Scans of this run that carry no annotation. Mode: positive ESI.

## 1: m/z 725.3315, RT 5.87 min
298.093 : 10000
297.108 : 9204
253.117 : 3030
182.081 : 2285
299.096 : 1849
280.079 : 1111
312.108 : 1019
208.096 : 997
254.115 : 825
252.086 : 607
281.085 : 579
311.124 : 538
255.109 : 521
251.105 : 515
282.100 : 475
279.097 : 430
281.107 : 424
164.076 : 389
237.010 : 367
326.135 : 367
298.311 : 355
165.069 : 332
304.128 : 327
325.133 : 321
124.922 : 315
397.246 : 315
212.974 : 309
340.360 : 309

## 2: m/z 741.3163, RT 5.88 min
311.123 : 10000
267.135 : 3938
312.126 : 3584
196.098 : 3323
294.097 : 2693
240.118 : 2507
293.112 : 2384
180.103 : 1908
402.182 : 1354
130.051 : 1307
212.127 : 1277
208.094 : 1154
179.067 : 1123
521.032 : 1031
211.094 : 969
241.131 : 939
337.169 : 908
739.355 : 908
212.097 : 877
141.050 : 862
281.115 : 831
352.137 : 831
144.087 : 800
165.051 : 800
482.248 : 785
109.061 : 769
209.108 : 769
344.141 : 769

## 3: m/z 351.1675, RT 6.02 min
351.170 : 10000
259.123 : 8379
319.141 : 6943
289.097 : 3528
320.142 : 3066
261.136 : 2993
251.120 : 2942
321.122 : 2032
170.097 : 1970
260.129 : 1708
144.082 : 1595
287.118 : 1571
293.124 : 1571
277.134 : 1497
245.104 : 1310
233.109 : 1284
257.108 : 1260
289.124 : 1185
234.115 : 1110
262.144 : 1035
249.133 : 1022
304.123 : 1022
288.126 : 972
223.122 : 960
244.104 : 948
275.118 : 948
246.077 : 935
109.028 : 885

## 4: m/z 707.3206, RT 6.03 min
279.098 : 10000
235.107 : 4431
262.070 : 3169
280.104 : 3071
164.070 : 2480
311.133 : 1760
294.096 : 1600
391.130 : 1472
377.108 : 1425
190.080 : 1407
236.111 : 1407
263.065 : 1200
233.093 : 1184
131.035 : 1008
686.256 : 976
279.023 : 944
115.125 : 896
158.102 : 896
261.094 : 896
498.684 : 896
99.960 : 864
253.122 : 864
262.128 : 864
191.088 : 848
312.120 : 816
663.334 : 816
161.876 : 800
163.931 : 784

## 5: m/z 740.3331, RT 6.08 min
312.107 : 10000
182.083 : 4717
311.124 : 2781
313.112 : 1400
240.125 : 1387
267.136 : 1143
294.099 : 1090
196.099 : 839
183.081 : 753
326.122 : 515
211.094 : 509
179.070 : 495
164.073 : 489
308.122 : 489
510.224 : 469
193.085 : 429
176.213 : 416
122.926 : 396
122.029 : 390
263.292 : 390
221.110 : 383
295.094 : 377
296.107 : 370
477.199 : 370
178.015 : 363
237.133 : 363
327.118 : 363
119.873 : 350

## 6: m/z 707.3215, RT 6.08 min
279.098 : 10000
235.106 : 4006
280.102 : 3047
164.070 : 2292
262.069 : 1519
165.076 : 1156
190.084 : 1107
281.114 : 891
236.108 : 833
237.122 : 823
390.188 : 803
307.134 : 784
240.117 : 774
208.099 : 715
166.095 : 695
217.102 : 685
233.088 : 666
411.230 : 666
144.082 : 656
263.070 : 637
180.084 : 578
104.995 : 568
120.078 : 548
347.187 : 548
311.117 : 539
143.095 : 519
181.119 : 509
193.083 : 509

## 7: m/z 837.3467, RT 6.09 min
279.097 : 10000
235.108 : 4973
262.073 : 3201
164.071 : 2357
281.114 : 2112
280.096 : 1801
261.084 : 1101
794.336 : 972
237.121 : 958
166.080 : 803
635.271 : 803
210.888 : 790
181.883 : 751
409.151 : 751
156.084 : 725
164.100 : 725
236.109 : 725
794.396 : 725
205.092 : 712
179.926 : 699
211.130 : 699
636.287 : 699
163.982 : 687
217.098 : 674
203.931 : 660
281.835 : 660
373.112 : 660
835.309 : 660

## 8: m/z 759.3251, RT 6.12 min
211.096 : 10000
141.055 : 5239
212.097 : 2241
240.121 : 1115
387.190 : 1080
759.336 : 954
109.029 : 862
135.045 : 713
161.057 : 678
527.245 : 678
328.138 : 667
316.171 : 655
321.163 : 632
491.218 : 632
144.083 : 621
743.217 : 609
138.123 : 598
241.127 : 598
111.040 : 575
757.320 : 563
97.033 : 552
192.064 : 552
332.115 : 552
380.208 : 552
360.178 : 540
712.170 : 540
101.063 : 529
140.911 : 529

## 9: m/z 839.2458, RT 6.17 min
431.122 : 10000
432.124 : 3533
387.130 : 1010
409.139 : 761
433.122 : 594
388.132 : 378
391.123 : 278
410.145 : 248
361.072 : 225

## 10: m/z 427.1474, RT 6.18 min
391.127 : 10000
359.103 : 9380
289.059 : 8486
377.112 : 7651
331.106 : 6660
321.087 : 6484
235.085 : 4622
293.092 : 4485
181.075 : 4446
263.080 : 4331
289.091 : 3845
245.104 : 3806
165.052 : 3767
233.072 : 3496
395.122 : 3203
170.096 : 3108
209.074 : 3049
226.075 : 2971
307.066 : 2661
303.106 : 2524
363.133 : 2446
236.084 : 2407
290.065 : 2407
378.115 : 2389
180.068 : 2311
315.108 : 2311
392.130 : 2291
233.106 : 2272

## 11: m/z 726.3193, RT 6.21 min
298.092 : 10000
182.076 : 1984
297.107 : 1732
299.096 : 1694
312.108 : 1055
253.123 : 667
254.105 : 574
252.091 : 481
280.079 : 481
401.194 : 404
263.144 : 393
492.074 : 366
301.098 : 361
282.094 : 355
726.318 : 339
183.088 : 333
289.159 : 333
336.175 : 306
326.122 : 301
152.106 : 295
221.812 : 295
391.179 : 295
108.047 : 284
206.088 : 279
232.220 : 279
590.278 : 279
164.069 : 273
223.124 : 273

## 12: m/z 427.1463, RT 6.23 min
289.060 : 10000
181.076 : 6841
321.086 : 5493
391.127 : 5044
235.085 : 4827
359.102 : 4805
233.071 : 4495
289.096 : 4346
377.114 : 3943
261.065 : 3918
245.109 : 3242
199.088 : 3184
293.089 : 3069
263.082 : 3035
180.069 : 2747
151.040 : 2737
313.100 : 2426
251.080 : 2173
207.091 : 2092
290.099 : 2035
331.107 : 1781
209.070 : 1713
206.083 : 1655
205.077 : 1609
322.086 : 1575
165.055 : 1494
123.044 : 1460
332.104 : 1310

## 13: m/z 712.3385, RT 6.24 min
284.112 : 10000
240.086 : 2661
285.113 : 2406
254.103 : 2318
280.099 : 1490
279.093 : 1203
196.091 : 927
164.067 : 894
281.103 : 883
222.112 : 850
241.097 : 839
237.106 : 784
182.082 : 740
334.164 : 706
157.872 : 629
190.094 : 629
160.138 : 618
235.111 : 607
284.044 : 607
250.913 : 585
331.126 : 585
192.091 : 574
314.135 : 563
223.078 : 552
262.080 : 552
170.865 : 530
295.109 : 530
190.047 : 519

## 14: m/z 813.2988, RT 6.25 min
409.140 : 10000
363.130 : 4041
381.148 : 3242
377.108 : 2764
620.230 : 1804
410.136 : 1644
652.260 : 1416
123.047 : 1324
719.363 : 1301
531.160 : 1278
300.090 : 1233
314.114 : 1233
463.148 : 1233
813.291 : 1233
181.079 : 1165
433.165 : 1165
279.088 : 1141
520.514 : 1141
391.137 : 1096
454.188 : 1096
779.298 : 1096
395.121 : 1073
401.170 : 1073
601.225 : 1073
619.226 : 1073
781.277 : 1073
325.102 : 1050
354.119 : 1050

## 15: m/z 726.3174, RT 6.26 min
298.092 : 10000
299.097 : 2712
312.105 : 1820
297.111 : 1626
182.083 : 876
281.097 : 868
325.141 : 859
266.101 : 724
726.309 : 682
240.124 : 590
300.095 : 565
252.086 : 505
250.088 : 489
288.848 : 480
307.068 : 480
164.071 : 472
254.105 : 472
99.009 : 463
353.172 : 463
387.762 : 455
190.084 : 446
171.910 : 438
185.110 : 430
221.125 : 430
310.134 : 430
222.114 : 421
162.055 : 413
323.145 : 413

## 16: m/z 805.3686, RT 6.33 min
272.148 : 10000
240.125 : 3706
252.086 : 2087
273.154 : 1731
294.095 : 1537
208.100 : 1294
453.093 : 1003
254.102 : 987
216.090 : 955
514.239 : 939
803.328 : 890
422.082 : 858
497.161 : 858
282.117 : 842
320.069 : 842
196.106 : 825
226.149 : 809
307.146 : 809
119.053 : 793
156.094 : 793
179.081 : 793
407.735 : 793
117.075 : 777
158.059 : 760
181.106 : 760
183.061 : 760
253.021 : 760
282.092 : 760

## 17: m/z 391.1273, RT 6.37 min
391.125 : 10000
303.110 : 4663
259.119 : 2542
345.120 : 2048
347.136 : 1764
287.125 : 1630
257.106 : 1539
244.096 : 1181
359.107 : 1106
272.089 : 1046
313.087 : 1046
285.100 : 1031
317.090 : 1031
230.078 : 1002
360.106 : 1002
304.124 : 956
363.131 : 956
175.100 : 882
117.072 : 837
131.884 : 837
260.123 : 837
300.074 : 822
373.889 : 822
225.055 : 807
253.720 : 807
257.163 : 807
358.111 : 807
350.994 : 792

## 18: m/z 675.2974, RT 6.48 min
293.112 : 10000
281.112 : 4763
249.123 : 4624
336.154 : 4468
237.128 : 3682
272.151 : 3438
352.153 : 2478
205.099 : 2286
280.083 : 2234
292.167 : 2059
276.083 : 2007
282.110 : 1780
223.107 : 1675
178.087 : 1553
337.155 : 1536
180.104 : 1519
294.110 : 1501
318.143 : 1483
290.112 : 1361
319.140 : 1361
179.072 : 1327
166.090 : 1256
338.151 : 1222
140.955 : 1169
263.100 : 1099
363.177 : 1099
138.055 : 1082
163.078 : 1082

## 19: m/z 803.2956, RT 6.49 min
272.149 : 10000
803.296 : 7646
349.155 : 3198
144.081 : 2722
350.155 : 1949
317.125 : 1726
170.097 : 1443
273.145 : 1414
235.124 : 1384
530.186 : 1384
240.130 : 1310
529.199 : 1116
674.237 : 1116
290.136 : 1101
272.103 : 1071
322.153 : 1071
673.248 : 997
113.046 : 982
180.087 : 967
273.250 : 967
303.108 : 952
149.876 : 938
197.101 : 923
345.423 : 878
511.192 : 848
125.062 : 833
97.029 : 818
188.142 : 804

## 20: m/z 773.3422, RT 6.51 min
211.096 : 10000
141.055 : 9834
212.100 : 1294
240.122 : 1294
151.076 : 1242
179.071 : 1201
773.344 : 1129
180.099 : 1087
167.067 : 1025
403.174 : 983
117.072 : 921
142.056 : 911
266.133 : 797
254.142 : 776
402.210 : 776
541.248 : 683
222.117 : 600
165.112 : 590
241.122 : 590
373.152 : 590
543.275 : 590
109.071 : 580
196.070 : 569
205.049 : 559
193.084 : 549
224.113 : 549
366.182 : 549
265.145 : 538

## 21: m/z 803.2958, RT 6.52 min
272.149 : 10000
803.295 : 4993
349.156 : 3733
350.164 : 1987
144.077 : 1697
529.186 : 1470
240.123 : 1454
273.147 : 1324
142.061 : 1260
222.106 : 1212
335.137 : 1196
212.125 : 1163
235.126 : 1034
530.200 : 1018
342.890 : 1002
673.245 : 1002
289.131 : 986
271.172 : 969
417.161 : 969
230.035 : 953
351.159 : 953
307.137 : 937
209.759 : 921
341.142 : 921
308.083 : 905
330.402 : 905
333.162 : 905
523.205 : 889

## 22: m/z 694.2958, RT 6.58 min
298.091 : 10000
266.103 : 7168
294.098 : 2925
222.075 : 2358
163.039 : 2340
270.099 : 2322
280.087 : 2322
204.063 : 2175
312.112 : 2029
208.099 : 1937
237.126 : 1937
293.110 : 1920
178.083 : 1902
170.097 : 1884
222.114 : 1865
144.089 : 1737
223.147 : 1627
336.148 : 1517
337.139 : 1481
240.120 : 1426
276.084 : 1407
292.166 : 1407
293.174 : 1353
156.076 : 1334
282.110 : 1334
153.052 : 1316
236.118 : 1316
694.296 : 1298

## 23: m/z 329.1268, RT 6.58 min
329.129 : 10000
314.107 : 3496
269.106 : 2157
256.100 : 1285
268.100 : 1212
270.115 : 1190
144.081 : 1180
315.109 : 1094
295.092 : 1031
313.100 : 882
302.105 : 872
286.061 : 829
297.101 : 818
316.110 : 723
142.063 : 680
255.092 : 638
279.081 : 638
166.047 : 627
296.090 : 606
118.074 : 595
181.079 : 595
233.099 : 595
201.808 : 584
299.079 : 584
303.110 : 584
210.206 : 574
241.091 : 574
290.100 : 563

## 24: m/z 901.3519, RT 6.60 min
409.139 : 10000
391.129 : 7222
739.305 : 4319
377.112 : 2881
359.101 : 2350
410.144 : 2334
392.131 : 2054
901.356 : 1581
740.308 : 1226
378.117 : 1066
169.123 : 792
165.056 : 739
363.131 : 717
307.071 : 671
339.094 : 669
289.067 : 569
313.164 : 529
331.104 : 509
209.071 : 507
123.116 : 494
227.079 : 442
411.149 : 435
373.118 : 424
721.296 : 402
741.305 : 382
289.100 : 377
321.086 : 377
393.135 : 352

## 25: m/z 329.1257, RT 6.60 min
329.128 : 10000
314.104 : 2583
268.101 : 2042
269.108 : 1963
270.108 : 1355
279.091 : 1202
297.104 : 1175
313.095 : 1108
256.099 : 775
254.079 : 721
303.115 : 674
242.096 : 627
267.092 : 614
255.093 : 581
142.062 : 554
273.098 : 514
299.086 : 507
234.118 : 501
275.088 : 487
271.081 : 481
315.106 : 481
327.108 : 427
278.920 : 421
108.004 : 414
219.082 : 414
280.086 : 414
295.099 : 400
171.040 : 394

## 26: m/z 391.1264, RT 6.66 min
391.130 : 10000
303.113 : 3638
259.123 : 3293
285.102 : 1908
345.123 : 1801
257.108 : 1727
287.118 : 1559
347.139 : 1548
331.108 : 1193
244.101 : 909
332.111 : 891
315.115 : 865
245.107 : 864
286.107 : 848
359.102 : 792
258.112 : 740
304.117 : 720
289.134 : 703
361.117 : 679
275.117 : 672
346.126 : 617
302.104 : 605
272.096 : 576
363.136 : 551
333.121 : 522
313.099 : 468
260.128 : 409
288.121 : 385

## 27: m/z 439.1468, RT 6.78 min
289.061 : 10000
165.055 : 6104
290.065 : 4124
389.111 : 4026
261.065 : 3245
329.089 : 2981
149.026 : 2849
181.075 : 2260
233.068 : 2200
321.089 : 2140
227.078 : 2091
361.122 : 1984
263.078 : 1947
313.097 : 1887
391.125 : 1827
167.067 : 1755
206.087 : 1755
262.068 : 1659
180.069 : 1647
287.081 : 1599
359.103 : 1587
151.036 : 1515
390.113 : 1503
341.090 : 1490
301.095 : 1359
273.090 : 1334
261.100 : 1287
377.112 : 1287

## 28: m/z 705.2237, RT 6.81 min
391.128 : 10000
135.044 : 8853
409.138 : 7749
377.110 : 5532
280.082 : 5361
359.106 : 3884
363.134 : 3311
392.131 : 3301
165.053 : 3135
294.097 : 2786
410.145 : 2262
360.108 : 2252
321.086 : 2203
290.068 : 2185
307.072 : 2117
378.116 : 2000
289.061 : 1786
292.166 : 1758
331.110 : 1758
393.135 : 1689
313.099 : 1650
279.099 : 1621
339.096 : 1602
705.216 : 1388
293.107 : 1292
226.080 : 1243
164.074 : 1194
181.075 : 1194

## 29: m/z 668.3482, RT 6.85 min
240.122 : 10000
241.126 : 2250
210.111 : 1179
309.144 : 982
266.100 : 923
254.104 : 894
242.133 : 786
252.091 : 766
236.091 : 717
196.094 : 648
265.156 : 638
439.017 : 629
308.667 : 580
323.016 : 570
268.086 : 560
492.136 : 540
141.952 : 530
269.124 : 511
382.172 : 501
205.104 : 491
227.096 : 481
270.105 : 481
378.154 : 481
182.111 : 471
268.116 : 471
464.313 : 471
212.071 : 462
335.129 : 462

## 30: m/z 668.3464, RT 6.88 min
240.122 : 10000
196.096 : 1644
241.126 : 1481
270.098 : 1263
266.102 : 1209
251.155 : 1182
195.007 : 1046
242.125 : 1046
309.142 : 829
180.105 : 801
226.107 : 788
210.111 : 761
258.124 : 761
296.115 : 761
483.223 : 747
181.135 : 720
267.095 : 720
508.460 : 720
204.102 : 707
269.081 : 707
292.070 : 693
134.062 : 679
214.038 : 679
238.099 : 666
251.087 : 666
396.996 : 666
236.140 : 652
272.179 : 652

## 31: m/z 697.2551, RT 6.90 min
409.136 : 10000
391.128 : 5850
410.143 : 5142
359.100 : 4487
377.113 : 4185
266.104 : 2673
289.066 : 2537
268.117 : 2269
276.090 : 2235
321.084 : 2218
392.133 : 2067
289.102 : 1848
323.160 : 1547
179.069 : 1512
393.138 : 1294
298.116 : 1277
339.093 : 1277
313.086 : 1261
181.070 : 1210
293.116 : 1193
364.140 : 1193
280.076 : 1177
342.087 : 1143
352.159 : 1143
298.091 : 1109
307.075 : 1093
378.120 : 1093
250.124 : 1059

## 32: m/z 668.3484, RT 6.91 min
240.123 : 10000
251.155 : 1656
241.124 : 1625
266.102 : 1050
210.111 : 944
309.145 : 944
166.088 : 665
242.127 : 632
140.071 : 623
164.071 : 623
166.054 : 566
170.010 : 533
284.121 : 525
128.875 : 509
272.106 : 476
423.207 : 476
274.146 : 468
623.146 : 468
432.155 : 459
248.143 : 451
134.069 : 443
638.442 : 443
138.104 : 435
422.122 : 435
208.099 : 427
394.932 : 427
231.838 : 418
235.104 : 418

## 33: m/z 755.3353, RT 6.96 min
326.124 : 10000
327.126 : 3521
523.247 : 2322
170.095 : 2168
240.122 : 1978
755.341 : 1926
178.087 : 1786
328.126 : 1722
164.072 : 1671
196.096 : 1493
222.116 : 1442
210.113 : 1428
381.182 : 1428
282.114 : 1224
179.071 : 1122
221.129 : 1084
223.111 : 1059
309.118 : 1046
197.104 : 1021
198.102 : 1008
190.089 : 982
222.098 : 944
308.113 : 919
515.210 : 893
377.299 : 854
302.123 : 842
384.177 : 829
208.097 : 816

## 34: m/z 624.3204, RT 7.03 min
196.096 : 10000
401.213 : 1740
622.246 : 1559
166.088 : 1378
621.244 : 1310
197.101 : 1102
164.071 : 1060
139.040 : 965
603.230 : 896
144.078 : 836
170.096 : 775
180.066 : 767
166.048 : 741
222.113 : 741
205.087 : 698
263.114 : 655
263.075 : 646
292.136 : 629
208.100 : 620
546.178 : 594
589.215 : 594
294.128 : 551
254.096 : 526
370.177 : 500
309.101 : 482
435.147 : 482
577.244 : 482
145.083 : 474

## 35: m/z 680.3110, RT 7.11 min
254.100 : 10000
211.097 : 5430
280.118 : 3535
236.089 : 2771
252.086 : 2771
338.143 : 2500
192.101 : 2410
210.105 : 2388
237.123 : 2230
151.077 : 2095
280.097 : 2004
261.152 : 1959
209.102 : 1869
171.103 : 1757
266.104 : 1711
179.066 : 1666
178.080 : 1577
208.099 : 1554
235.146 : 1532
284.113 : 1532
281.092 : 1509
164.073 : 1487
279.133 : 1487
170.098 : 1464
137.053 : 1418
139.045 : 1418
250.113 : 1329
282.129 : 1306

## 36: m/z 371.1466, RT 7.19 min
371.149 : 10000
355.134 : 2561
263.084 : 2137
246.117 : 1971
320.136 : 1847
292.118 : 1473
219.092 : 1442
271.118 : 1442
247.125 : 1421
233.109 : 1307
144.078 : 1296
355.651 : 1214
295.107 : 1204
145.047 : 1048
298.132 : 965
305.122 : 965
267.114 : 944
294.116 : 934
232.095 : 923
235.082 : 903
317.135 : 892
261.140 : 882
245.108 : 851
282.130 : 830
293.130 : 809
307.153 : 809
331.135 : 778
289.137 : 768

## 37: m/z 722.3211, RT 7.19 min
308.113 : 10000
351.154 : 9004
294.097 : 7139
296.113 : 3557
164.071 : 3291
223.144 : 3118
309.117 : 2861
352.156 : 2399
307.163 : 2202
221.131 : 1970
178.085 : 1738
252.124 : 1426
182.082 : 1078
295.100 : 1055
350.171 : 1008
292.173 : 950
152.073 : 927
179.083 : 916
297.115 : 904
322.128 : 892
264.115 : 834
340.138 : 823
195.190 : 811
139.039 : 765
194.843 : 765
383.187 : 765
435.924 : 753
166.090 : 742

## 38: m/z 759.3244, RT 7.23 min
208.098 : 10000
240.123 : 9849
180.101 : 6797
179.068 : 4753
181.103 : 2710
402.187 : 2644
340.160 : 2236
140.071 : 2129
207.092 : 1936
403.186 : 1914
373.124 : 1892
171.094 : 1871
224.129 : 1827
226.109 : 1764
759.331 : 1635
569.146 : 1592
356.154 : 1548
190.080 : 1527
209.099 : 1505
241.123 : 1462
258.132 : 1462
152.109 : 1398
155.073 : 1268
222.113 : 1268
358.162 : 1268
351.170 : 1204
122.164 : 1183
151.040 : 1183

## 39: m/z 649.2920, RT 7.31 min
252.087 : 10000
266.101 : 3923
254.102 : 2590
253.091 : 1952
222.076 : 1884
247.139 : 1421
208.097 : 1295
309.147 : 1198
265.152 : 1092
190.086 : 1082
251.154 : 928
164.071 : 908
204.103 : 908
195.015 : 870
210.109 : 831
255.102 : 812
132.044 : 802
224.091 : 802
293.150 : 773
206.071 : 754
310.162 : 715
192.105 : 706
234.072 : 696
178.083 : 676
390.189 : 648
234.121 : 628
185.054 : 618
152.106 : 599

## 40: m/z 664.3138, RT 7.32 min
236.090 : 10000
266.099 : 3406
250.107 : 2473
309.139 : 1696
237.095 : 1400
252.086 : 1338
293.146 : 1306
272.158 : 1290
222.075 : 1276
292.125 : 1229
240.125 : 1198
281.122 : 1120
337.096 : 1089
163.793 : 1073
279.176 : 1073
540.241 : 1058
267.117 : 1011
154.084 : 933
148.073 : 917
248.081 : 902
496.140 : 902
601.263 : 902
109.063 : 871
167.085 : 871
205.067 : 871
315.110 : 855
266.213 : 840
282.118 : 840

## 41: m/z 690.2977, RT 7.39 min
294.097 : 10000
308.112 : 8984
164.070 : 5889
266.104 : 4355
178.087 : 3958
296.112 : 3542
223.146 : 2472
351.152 : 2472
222.076 : 2245
307.164 : 1885
275.141 : 1724
352.154 : 1724
337.134 : 1477
221.130 : 1401
297.113 : 1316
152.071 : 1278
166.086 : 1270
180.094 : 1250
295.098 : 1127
310.119 : 1061
208.099 : 966
224.138 : 890
205.095 : 852
146.057 : 824
236.091 : 824
312.111 : 824
131.035 : 814
363.173 : 786

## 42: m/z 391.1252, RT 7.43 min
257.107 : 10000
313.098 : 9033
345.123 : 8994
285.102 : 8867
363.133 : 5762
284.093 : 5186
165.055 : 4702
258.090 : 3662
245.102 : 3345
314.096 : 3308
255.089 : 2974
256.097 : 2769
243.094 : 2676
318.114 : 2676
286.101 : 2639
364.138 : 2603
391.128 : 2527
283.086 : 2361
317.124 : 2175
359.102 : 2156
341.092 : 2137
258.110 : 2081
259.115 : 2063
316.120 : 1989
346.131 : 1914
270.112 : 1859
267.096 : 1636
290.141 : 1636

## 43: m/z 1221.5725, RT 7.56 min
211.096 : 10000
611.293 : 9673
612.299 : 6113
272.149 : 2496
212.099 : 1674
643.319 : 1630
254.141 : 1465
579.265 : 1136
269.153 : 972
352.147 : 956
466.210 : 852
206.020 : 837
613.302 : 837
609.224 : 807
139.039 : 792
369.167 : 762
573.275 : 762
155.073 : 732
540.690 : 732
208.944 : 718
278.118 : 703
525.197 : 703
471.248 : 688
561.259 : 688
179.070 : 673
134.069 : 658
450.945 : 658
611.137 : 658

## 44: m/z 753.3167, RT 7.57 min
409.138 : 10000
391.127 : 8193
377.113 : 6045
359.101 : 3022
410.145 : 2404
753.317 : 2206
392.130 : 2147
360.107 : 1914
363.130 : 1633
165.059 : 1622
290.074 : 1482
164.074 : 1459
227.083 : 1260
393.131 : 1225
321.091 : 1144
326.120 : 1144
147.116 : 1120
381.167 : 1085
364.135 : 1015
289.099 : 1003
322.095 : 1003
166.058 : 992
328.118 : 969
378.119 : 969
147.044 : 910
209.073 : 910
373.134 : 910
342.108 : 864

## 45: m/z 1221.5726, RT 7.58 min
611.296 : 10000
211.097 : 9268
612.296 : 3323
613.295 : 1931
212.098 : 1832
272.153 : 1566
240.129 : 1148
139.038 : 1064
273.152 : 875
254.139 : 623
141.053 : 608
179.071 : 532
183.112 : 471
269.168 : 464
217.083 : 388
222.106 : 380
304.142 : 380
284.125 : 373
579.255 : 365
612.827 : 365
355.176 : 357
193.091 : 350
217.999 : 350
272.281 : 350
434.164 : 350
142.056 : 342
167.064 : 342
171.972 : 342

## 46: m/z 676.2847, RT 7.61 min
294.095 : 10000
280.083 : 4954
178.086 : 4653
264.123 : 4260
248.089 : 3936
280.118 : 3542
254.141 : 3472
282.096 : 3425
240.122 : 3403
337.138 : 3357
272.147 : 3103
181.085 : 2939
249.126 : 2708
307.167 : 2708
250.102 : 2639
164.071 : 2522
249.156 : 2268
179.072 : 2153
209.099 : 2153
208.096 : 2130
262.074 : 1921
657.304 : 1852
295.140 : 1805
166.091 : 1713
262.111 : 1713
295.103 : 1689
334.150 : 1666
338.135 : 1666

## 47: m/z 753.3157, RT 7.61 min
409.140 : 10000
391.128 : 9619
377.114 : 5815
359.101 : 4688
378.117 : 2439
753.324 : 2139
326.126 : 2057
240.122 : 2043
165.057 : 1921
328.124 : 1840
410.134 : 1812
363.132 : 1758
226.070 : 1594
227.078 : 1594
209.071 : 1458
289.060 : 1294
123.113 : 1254
180.099 : 1226
360.103 : 1226
392.132 : 1213
571.197 : 1199
235.086 : 1172
179.075 : 1117
735.310 : 1063
341.090 : 981
736.313 : 981
164.064 : 967
411.138 : 967

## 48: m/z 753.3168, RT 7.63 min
409.139 : 10000
391.130 : 8228
359.103 : 4009
377.111 : 4009
410.144 : 2991
392.131 : 2061
753.324 : 1748
165.058 : 1652
339.102 : 1556
363.135 : 1539
289.059 : 1426
290.071 : 1305
373.119 : 1295
307.069 : 1069
360.107 : 1044
289.099 : 1026
393.132 : 974
227.082 : 965
342.106 : 965
226.072 : 835
165.130 : 765
305.135 : 765
378.112 : 756
571.182 : 748
572.200 : 739
328.110 : 696
315.106 : 687
411.137 : 670

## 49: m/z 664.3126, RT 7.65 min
236.093 : 10000
250.111 : 3042
293.150 : 2788
266.104 : 2761
178.085 : 1915
249.154 : 1788
204.097 : 1592
272.151 : 1592
280.117 : 1478
238.111 : 1353
170.098 : 1267
237.092 : 1240
267.106 : 1197
222.072 : 1169
254.136 : 1141
240.119 : 1127
320.122 : 1127
164.071 : 1099
222.117 : 1042
323.158 : 1014
661.299 : 916
208.099 : 831
256.153 : 817
316.146 : 817
578.984 : 789
348.218 : 775
158.107 : 760
180.102 : 760

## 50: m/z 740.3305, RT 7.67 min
308.114 : 10000
351.153 : 9370
296.113 : 3875
326.123 : 2328
178.090 : 2195
352.157 : 1870
164.073 : 1737
275.146 : 1737
166.089 : 1660
309.122 : 1660
340.148 : 1660
223.144 : 1603
240.127 : 1527
348.140 : 1375
310.125 : 1317
261.757 : 1221
188.883 : 1202
289.136 : 1202
338.136 : 1202
172.064 : 1183
693.250 : 1145
191.088 : 1088
294.102 : 1088
474.650 : 1088
293.122 : 1069
409.138 : 1050
665.266 : 1050
233.249 : 1011

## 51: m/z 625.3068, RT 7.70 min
254.137 : 10000
384.176 : 4314
352.151 : 3633
165.054 : 3579
139.039 : 2856
240.125 : 2612
222.110 : 2490
594.284 : 2490
625.311 : 2313
398.195 : 2081
334.144 : 2054
320.131 : 1904
180.102 : 1864
197.080 : 1864
208.097 : 1837
229.104 : 1824
276.099 : 1700
366.170 : 1700
224.127 : 1632
210.112 : 1592
179.071 : 1470
593.286 : 1470
385.179 : 1456
211.099 : 1388
151.038 : 1333
149.063 : 1320
156.080 : 1198
127.080 : 1143

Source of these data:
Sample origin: Psychotria acuminata
MS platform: impact
Preparation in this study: Plant extracts analysed at 10x, 20x or 100x dilution by LC-MS/MS on a Bruker impact QTOF.
Dose: 100x dilution
Material: plant extract
Data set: Psychotria Plant Extracts
Tags: Psychotria, Plant
